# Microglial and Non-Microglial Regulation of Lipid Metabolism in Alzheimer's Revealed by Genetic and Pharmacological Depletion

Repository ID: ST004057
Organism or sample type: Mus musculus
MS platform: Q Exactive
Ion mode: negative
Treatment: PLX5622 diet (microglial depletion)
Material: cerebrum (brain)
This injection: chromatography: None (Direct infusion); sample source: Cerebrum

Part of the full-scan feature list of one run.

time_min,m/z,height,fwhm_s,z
0.32,583.229,4.4e4,12,-
0.33,721.479,4.7e4,7,-
0.33,974.551,4.2e4,7,-
0.33,861.231,4.1e4,3,-
0.34,889.481,4.5e4,5,-
0.34,856.535,2.5e4,4,-
0.35,660.952,4.7e4,5,-
0.35,647.236,4.4e4,8,-
0.35,870.943,4.2e4,5,-
0.37,567.533,4.8e4,10,-
0.37,983.844,5.0e4,7,-
0.39,808.351,5.2e4,4,-
0.39,797.438,4.9e4,14,-
0.39,671.464,4.7e4,6,-
0.41,834.788,4.2e4,4,-
0.43,745.500,4.9e4,4,-
0.43,583.229,4.9e4,4,-
0.43,921.847,4.6e4,8,-
0.43,722.338,4.4e4,4,-
0.43,718.401,4.4e4,5,-
0.44,575.316,4.6e4,4,-
0.44,599.362,4.0e4,5,-
0.47,584.415,4.7e4,4,-
0.48,942.924,3.9e4,6,-
0.48,813.582,3.8e4,2,-
0.49,590.949,4.7e4,7,-
0.49,897.208,4.4e4,5,-
0.49,684.298,4.2e4,6,-
0.50,732.434,4.4e4,5,-
0.51,938.808,4.8e4,5,-
0.51,694.954,4.2e4,4,-
0.51,696.466,5.3e4,6,-
0.51,759.499,5.2e4,5,-
0.52,792.934,5.3e4,8,-
0.53,727.526,5.1e4,13,-
0.54,790.499,5.0e4,6,-
0.55,640.295,4.2e4,8,-
0.58,587.501,4.9e4,10,-
0.58,661.545,4.5e4,4,-
0.58,583.229,4.0e4,12,-
